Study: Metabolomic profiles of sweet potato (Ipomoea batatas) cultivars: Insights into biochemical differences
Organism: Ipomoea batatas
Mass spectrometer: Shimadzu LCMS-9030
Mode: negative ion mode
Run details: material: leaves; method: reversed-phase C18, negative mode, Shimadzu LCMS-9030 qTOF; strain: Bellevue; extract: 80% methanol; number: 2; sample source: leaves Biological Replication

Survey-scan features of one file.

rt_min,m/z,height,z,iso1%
7.17,375.1858,1.6e3,-,-
7.17,595.4180,1.5e3,-,-
7.17,553.3172,1.4e3,-,-
7.17,555.3092,1.1e3,-,-
7.19,580.4979,9.4e2,-,-
7.20,580.0709,1.4e3,-,-
7.20,637.2393,2.0e3,1,38
7.20,579.8363,1.7e3,3,125
7.20,313.1676,1.5e3,-,-
7.20,581.4492,1.5e3,-,-
7.20,579.4012,9.9e2,-,-
7.20,596.9157,1.4e3,-,-
7.21,579.2137,2.3e3,1,55
7.21,579.0769,1.6e3,-,-
7.21,595.9722,1.1e3,-,-
7.21,596.2450,9.9e2,-,-
7.21,597.4445,9.8e2,-,-
7.21,869.3755,2.9e3,1,45
7.21,596.4674,1.7e3,-,-
7.21,596.8957,1.2e3,-,-
7.21,579.5485,1.1e3,-,-
7.21,595.6765,1.0e3,-,-
7.21,595.8180,1.6e3,3,81
7.22,695.2158,2.9e3,1,42
7.22,580.1974,1.8e3,-,-
7.22,595.8744,1.2e3,-,-
7.22,581.1422,9.4e2,-,-
7.22,579.4542,4.1e3,-,-
7.22,580.0441,1.9e3,-,-
7.22,580.8903,1.9e3,-,-
7.22,579.8709,1.6e3,-,-
7.22,595.9989,1.4e3,-,-
7.22,579.9746,1.3e3,-,-
7.22,581.1766,1.1e3,-,-
7.22,579.6181,1.1e3,-,-
7.22,679.2095,1.0e3,-,-
7.23,275.1687,1.3e3,-,-
7.23,581.0105,1.0e3,-,-
7.23,579.6651,1.0e3,-,-
7.23,271.2280,1.9e3,-,-
